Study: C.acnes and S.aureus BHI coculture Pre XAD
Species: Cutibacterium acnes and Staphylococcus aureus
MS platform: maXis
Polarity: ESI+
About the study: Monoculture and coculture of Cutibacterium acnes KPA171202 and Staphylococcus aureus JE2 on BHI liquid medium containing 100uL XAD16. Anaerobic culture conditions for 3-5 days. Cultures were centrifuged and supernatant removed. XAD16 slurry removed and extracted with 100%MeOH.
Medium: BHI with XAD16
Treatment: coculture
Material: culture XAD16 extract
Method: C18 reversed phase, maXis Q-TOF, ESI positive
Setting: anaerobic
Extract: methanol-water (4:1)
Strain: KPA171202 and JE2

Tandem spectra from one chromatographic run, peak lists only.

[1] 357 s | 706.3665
229.156 10
230.113 100
312.156 9
337.224 17
365.220 25
383.229 22
411.223 33
574.283 10
594.323 16
609.340 14

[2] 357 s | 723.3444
212.103 25
229.154 100
230.159 14
289.102 21
360.140 19
439.292 14
440.250 37
441.254 12
534.219 19
720.359 10

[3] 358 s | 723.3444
212.103 28
229.155 100
230.157 12
289.103 21
360.140 19
439.292 7
440.249 38
534.219 21
647.301 7
720.363 8

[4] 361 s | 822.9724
226.155 7
229.153 4
244.132 4
254.150 6
263.140 16
360.192 100
361.194 26
362.200 3
459.260 4
638.348 4

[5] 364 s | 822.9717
226.155 6
254.148 5
263.139 13
264.142 3
308.195 4
360.191 100
361.196 20
459.260 3
638.345 4
639.363 3

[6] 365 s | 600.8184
183.149 31
211.143 38
217.134 23
229.154 88
245.129 24
247.118 58
275.113 49
286.175 28
312.154 24
383.229 100

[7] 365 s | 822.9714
226.155 5
230.113 5
254.148 5
263.139 17
264.142 4
308.196 4
360.192 100
361.194 26
459.259 6
638.347 4

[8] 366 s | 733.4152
199.107 26
212.139 49
227.103 53
229.154 32
244.130 24
245.118 20
342.181 23
344.182 100
345.184 18
583.325 60

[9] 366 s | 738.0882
226.155 40
227.103 35
229.155 20
254.150 27
342.181 18
344.181 100
345.184 16
455.263 18
583.324 44
584.328 19

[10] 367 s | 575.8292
197.164 54
199.107 40
225.160 29
227.102 75
229.118 27
342.181 49
344.182 100
427.269 21
455.265 49
472.290 20

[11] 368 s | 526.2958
120.081 16
195.112 10
197.165 26
225.160 16
245.114 100
246.118 11
342.181 40
343.185 10
427.270 12
455.265 23

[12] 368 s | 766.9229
227.103 25
344.181 100
381.213 26
409.207 73
480.279 24
508.276 99
509.279 29
583.323 65
584.324 26
607.343 36

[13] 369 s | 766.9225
227.102 31
344.181 100
345.184 23
381.212 38
409.208 94
508.275 99
509.278 27
583.323 74
584.326 27
607.344 33

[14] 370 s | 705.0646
226.155 30
245.113 100
246.118 12
254.150 19
308.196 6
342.181 10
455.266 13
583.323 31
584.326 9
638.351 11

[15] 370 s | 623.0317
393.971 18
413.976 12
415.972 13
455.988 15
475.993 22
477.989 35
540.006 94
541.006 11
558.017 34
623.031 100

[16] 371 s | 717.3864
169.134 15
245.113 100
381.211 21
409.206 46
455.265 14
508.276 48
509.278 14
583.321 40
584.325 16
607.345 13

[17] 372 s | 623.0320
331.954 11
393.969 18
413.976 12
455.988 16
475.993 17
477.990 39
540.005 89
541.008 11
558.017 31
623.031 100

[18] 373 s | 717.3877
169.134 13
245.114 100
381.212 19
409.208 43
455.263 12
508.276 42
509.278 12
583.322 41
584.325 14
607.342 15

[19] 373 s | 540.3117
169.135 57
197.129 37
296.197 33
310.142 29
342.181 35
381.214 45
395.266 49
409.208 78
473.277 100
508.278 49

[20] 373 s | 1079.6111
376.222 3
409.209 8
473.275 100
474.279 26
475.281 4
480.281 3
508.276 18
509.279 4
572.346 4
607.345 7

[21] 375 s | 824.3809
212.103 24
217.081 14
229.154 100
440.249 59
473.166 19
491.177 54
492.179 20
534.218 25
562.212 33
647.303 17

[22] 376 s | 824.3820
212.103 18
229.155 100
288.120 15
440.249 56
441.250 15
473.165 25
491.177 58
534.221 25
562.212 32
647.300 17

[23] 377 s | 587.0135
133.086 33
177.111 21
226.155 50
229.157 21
230.112 43
245.128 28
263.139 37
360.192 100
361.195 30
473.275 46

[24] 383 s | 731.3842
227.103 18
229.155 42
245.113 100
338.133 17
406.193 15
437.200 30
440.253 14
534.216 15
536.271 22
583.322 35

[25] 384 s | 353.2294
120.080 26
126.099 9
130.067 8
136.067 10
136.084 8
168.099 8
169.099 8
193.090 7
197.042 9
353.230 100

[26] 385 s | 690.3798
133.088 13
177.112 13
227.065 25
229.155 48
245.113 100
246.118 17
342.181 16
406.195 23
534.221 14
583.326 34

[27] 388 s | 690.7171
177.112 23
212.103 20
227.066 44
229.155 92
245.113 100
298.103 16
406.194 19
440.246 32
534.217 23
583.321 24

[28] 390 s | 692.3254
133.086 28
177.111 19
183.148 16
227.066 48
229.153 100
230.115 18
245.115 61
326.208 18
473.267 16
583.320 21

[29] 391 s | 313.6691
116.071 15
156.100 6
178.061 6
206.057 37
217.074 4
223.182 6
273.135 100
274.139 12
275.136 4
301.131 12

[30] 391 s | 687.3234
133.088 14
177.112 17
212.102 12
217.139 11
229.154 100
230.161 13
244.128 12
245.114 12
440.250 14
534.218 15

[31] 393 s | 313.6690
116.071 12
178.060 9
183.148 4
206.056 33
207.059 6
267.153 3
273.134 100
274.134 13
295.146 3
301.128 16

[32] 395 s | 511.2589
133.086 15
167.082 100
183.149 12
195.077 13
206.058 11
227.119 19
245.122 13
255.114 23
273.132 21
281.149 24

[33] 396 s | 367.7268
147.075 23
154.123 100
155.126 10
156.074 10
169.133 13
182.118 63
227.103 15
244.129 30
267.207 29
295.202 61

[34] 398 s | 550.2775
133.085 36
155.080 23
177.112 22
183.149 43
213.087 17
230.114 100
252.134 24
337.222 59
359.160 47
365.217 31

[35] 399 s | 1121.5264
230.109 4
245.112 5
344.181 4
365.228 6
594.320 7
595.330 7
926.493 4
1104.502 10
1105.510 7
1121.529 100

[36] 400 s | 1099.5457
230.114 28
337.222 39
338.224 11
359.161 12
365.218 76
366.223 20
440.252 8
506.230 10
594.324 100
595.326 27

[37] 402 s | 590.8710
129.088 19
133.086 100
147.101 22
177.113 59
191.128 21
221.137 19
229.155 27
244.129 23
304.154 20
326.137 18

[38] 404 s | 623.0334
393.971 18
413.977 13
415.973 16
455.988 17
475.994 19
477.989 35
540.005 95
541.009 11
558.016 34
623.031 100

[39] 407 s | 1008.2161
229.155 34
245.114 35
247.075 24
274.095 25
292.104 30
490.160 100
491.163 27
575.249 25
603.243 60
1008.206 36

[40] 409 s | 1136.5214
284.123 26
397.211 46
496.278 31
710.391 23
825.432 50
826.437 28
923.413 87
924.406 38
1038.552 25
1136.520 100

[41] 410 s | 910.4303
177.114 3
229.154 7
230.115 4
244.129 4
245.128 3
473.281 3
622.030 4
797.350 12
798.346 4
910.430 100

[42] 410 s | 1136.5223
284.124 29
397.210 54
496.275 30
610.319 24
825.434 68
826.437 31
923.405 88
924.409 50
1038.539 27
1136.520 100

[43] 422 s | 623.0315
393.970 22
413.977 13
415.972 13
455.987 18
475.993 21
477.989 36
540.006 91
541.007 10
558.014 30
623.031 100

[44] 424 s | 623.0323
331.954 12
393.970 24
413.977 14
415.971 14
455.988 18
475.994 21
477.990 38
540.005 95
558.018 34
623.032 100

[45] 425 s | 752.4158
133.084 38
177.112 37
201.122 56
229.119 48
231.080 100
244.095 35
248.105 36
284.159 45
457.139 36
474.162 89

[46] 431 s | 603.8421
133.086 98
136.075 50
177.113 100
191.128 68
199.108 55
227.103 44
230.112 66
342.179 52
344.180 91
583.323 45

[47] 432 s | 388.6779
119.050 12
136.076 45
159.077 32
185.091 16
188.141 9
197.128 78
203.103 100
204.110 18
225.124 22
340.151 21

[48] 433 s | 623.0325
331.955 12
393.971 18
413.977 13
415.972 14
455.988 17
475.994 20
477.990 33
540.007 90
558.017 32
623.032 100

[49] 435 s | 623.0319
393.970 17
413.976 9
415.972 13
455.987 17
475.993 15
477.988 31
540.005 90
541.010 10
558.017 29
623.031 100

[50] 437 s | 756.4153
133.087 53
176.038 93
201.122 98
229.119 68
229.155 66
231.082 86
244.092 61
284.159 52
473.278 100
474.167 56

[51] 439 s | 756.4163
176.037 12
201.124 18
229.153 12
231.079 18
244.092 19
281.187 13
315.132 13
473.275 100
474.165 14
474.278 38

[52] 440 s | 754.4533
154.123 11
182.119 13
201.124 13
231.080 12
245.129 12
253.191 9
281.187 14
376.223 16
473.276 100
474.279 29

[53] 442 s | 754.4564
129.102 10
154.124 17
182.118 15
201.123 12
244.094 10
253.191 11
281.185 14
376.222 18
473.275 100
474.280 29

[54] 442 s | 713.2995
133.086 17
183.149 19
211.148 30
229.151 21
271.170 31
533.241 21
593.262 27
653.275 77
654.286 20
713.298 100

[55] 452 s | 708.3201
183.116 9
266.192 35
408.214 12
437.192 18
468.236 10
528.258 14
588.278 24
648.296 48
649.302 23
708.319 100

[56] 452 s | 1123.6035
295.167 49
344.182 76
392.218 45
472.241 38
511.290 36
539.286 100
540.291 25
583.328 33
652.369 73
653.373 27

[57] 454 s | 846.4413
119.086 67
120.088 7
135.080 32
147.065 4
281.138 24
282.144 4
415.211 60
416.215 15
437.193 100
438.199 3

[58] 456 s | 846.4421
119.086 53
120.089 7
135.080 26
147.065 6
281.139 21
415.211 50
416.215 15
417.213 4
437.193 100
438.197 8

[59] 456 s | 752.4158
201.126 11
231.080 16
244.092 9
248.106 7
284.141 9
417.176 23
437.193 100
438.196 31
474.164 10
749.359 9

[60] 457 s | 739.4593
176.039 24
229.160 15
247.074 56
326.151 26
332.162 25
360.157 42
361.159 15
437.194 100
438.191 15
473.275 23

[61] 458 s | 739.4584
129.102 14
176.036 41
219.077 19
247.073 100
314.154 14
332.161 54
360.157 55
361.162 16
437.192 87
438.198 24

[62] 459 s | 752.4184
201.120 13
231.081 31
244.093 17
284.144 14
302.170 13
417.177 66
437.191 100
438.199 21
474.162 19
749.331 14

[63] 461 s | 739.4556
129.102 16
176.037 46
219.080 21
247.075 100
248.078 11
272.160 13
332.162 51
360.157 63
365.220 16
478.302 11

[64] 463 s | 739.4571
176.038 45
218.149 17
219.079 22
247.075 100
296.160 13
332.164 55
360.158 78
365.217 13
459.226 18
478.301 13

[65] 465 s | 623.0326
393.971 20
413.978 14
415.971 14
455.988 19
475.993 19
477.990 40
540.006 100
541.009 14
558.016 31
623.033 94

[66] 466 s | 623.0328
331.954 13
393.970 27
413.978 16
415.975 15
455.987 19
475.993 26
477.989 40
540.006 100
558.017 34
623.033 89

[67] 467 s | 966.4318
229.154 5
326.211 6
344.175 7
404.257 17
464.288 5
846.375 14
847.398 8
906.412 26
907.423 10
966.430 100

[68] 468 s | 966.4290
221.135 6
227.101 8
229.153 7
245.115 8
376.194 5
786.388 9
846.389 12
906.404 34
907.415 8
966.430 100

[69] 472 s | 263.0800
120.043 19
144.045 100
145.047 12
146.027 28
170.059 17
188.075 6
203.058 7
208.069 6
235.085 7
263.083 36

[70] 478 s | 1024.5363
245.113 64
295.164 82
355.164 27
392.217 63
511.290 44
539.286 100
540.289 38
583.326 57
652.368 72
653.372 35

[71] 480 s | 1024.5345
245.113 74
295.165 89
355.161 33
392.217 92
393.219 32
511.295 33
539.287 100
583.320 58
652.370 55
653.374 34

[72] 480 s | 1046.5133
143.087 3
148.066 3
227.101 3
229.151 4
244.128 3
245.111 4
246.116 3
428.199 3
460.191 3
1046.516 100

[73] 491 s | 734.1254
129.103 21
185.167 25
218.150 25
231.081 37
254.148 14
316.172 40
344.163 100
345.167 27
365.214 15
385.244 17

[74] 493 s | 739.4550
176.036 26
200.138 16
218.153 25
219.078 15
247.075 100
272.162 15
296.161 18
332.164 48
360.157 56
479.309 17

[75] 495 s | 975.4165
229.153 11
413.249 11
473.288 11
533.292 10
535.295 7
855.387 6
856.376 10
915.401 29
916.394 12
975.422 100

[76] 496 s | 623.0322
393.971 23
413.978 18
415.972 14
455.988 20
475.992 25
477.989 44
540.006 100
541.008 12
558.018 33
623.032 100

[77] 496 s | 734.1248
129.102 13
218.150 15
231.081 32
272.161 13
316.171 47
344.163 100
345.167 26
365.219 29
443.232 15
478.303 17

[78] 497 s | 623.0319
393.970 24
413.976 16
415.971 14
455.988 20
475.994 25
477.989 45
540.006 99
541.006 14
558.018 36
623.032 100

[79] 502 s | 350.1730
124.109 25
130.066 22
136.052 100
138.050 12
184.071 6
185.113 7
186.095 9
218.091 9
232.078 7
236.108 12

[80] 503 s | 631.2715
183.090 9
184.077 15
211.144 10
229.096 100
230.102 17
241.088 12
257.093 11
258.108 25
259.114 12
276.119 11

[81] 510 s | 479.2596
130.069 9
158.120 6
191.102 5
251.097 5
294.168 9
322.196 5
366.009 4
432.207 11
434.197 4
479.262 100

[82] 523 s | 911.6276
99.084 3
116.072 3
177.111 3
223.145 3
320.161 3
442.079 4
868.401 3
909.456 5
909.614 3
911.631 100

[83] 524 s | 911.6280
209.126 4
228.185 3
229.159 4
263.130 3
342.107 3
398.118 3
407.249 4
441.252 3
587.530 3
911.626 100

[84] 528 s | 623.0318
393.970 29
413.977 17
415.972 14
455.989 19
475.994 22
477.990 41
540.007 100
541.010 13
558.018 34
623.032 100

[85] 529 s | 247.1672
107.061 8
120.079 6
124.088 100
125.089 9
135.057 6
148.086 39
149.087 10
165.115 14
205.104 6
213.144 6

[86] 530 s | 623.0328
331.954 12
393.970 21
413.976 16
415.973 15
455.986 21
475.993 24
477.989 39
540.006 100
558.015 32
623.031 90

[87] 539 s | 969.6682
230.111 3
233.177 3
239.119 2
455.234 3
461.195 2
573.510 2
652.195 2
924.382 2
967.671 5
969.669 100

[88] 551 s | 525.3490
117.089 7
175.134 12
233.174 10
237.097 8
331.203 12
389.252 17
447.300 16
448.293 7
505.327 10
525.350 100

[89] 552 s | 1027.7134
118.092 2
233.170 4
245.119 3
246.122 2
277.143 3
303.122 2
827.426 4
1025.566 4
1025.683 3
1027.709 100

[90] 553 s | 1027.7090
117.091 2
125.132 2
175.144 4
199.132 2
233.172 3
781.456 2
828.417 2
1023.490 3
1025.684 4
1027.708 100

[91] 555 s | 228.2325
102.094 4
115.053 12
130.124 7
142.065 11
149.070 6
168.064 6
183.092 100
184.095 11
189.115 6
228.233 96

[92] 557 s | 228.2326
107.060 11
108.069 8
130.068 5
148.090 9
181.099 5
183.092 100
184.098 13
185.073 5
188.068 4
228.232 58

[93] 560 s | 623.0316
393.971 21
413.978 15
415.973 13
455.988 21
475.994 24
477.990 42
540.006 100
541.007 12
558.016 35
623.032 97

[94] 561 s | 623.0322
331.954 14
393.972 24
413.976 14
455.988 21
475.995 26
477.990 44
540.007 100
541.009 14
558.016 35
623.033 92

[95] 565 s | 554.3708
117.094 11
175.135 17
233.175 8
313.199 8
331.207 9
389.252 17
390.243 7
447.291 15
505.329 8
554.371 100

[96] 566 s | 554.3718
175.131 5
186.124 5
233.174 9
389.252 13
390.258 6
447.298 26
448.293 5
497.286 5
551.635 5
554.371 100

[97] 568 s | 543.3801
115.074 31
117.091 73
175.132 39
233.178 36
331.205 38
371.242 22
389.252 100
447.291 99
505.336 35
506.340 23

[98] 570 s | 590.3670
216.141 15
234.149 30
262.144 21
280.155 39
418.219 12
530.341 31
531.346 13
587.544 32
588.548 21
590.364 100

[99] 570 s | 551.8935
117.093 62
175.133 60
197.115 44
233.175 72
273.170 41
313.201 71
331.210 80
389.252 100
447.304 68
545.368 39

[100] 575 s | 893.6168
118.088 4
217.143 3
244.133 3
377.157 3
391.356 3
553.278 4
582.230 3
620.348 3
830.336 4
893.617 100
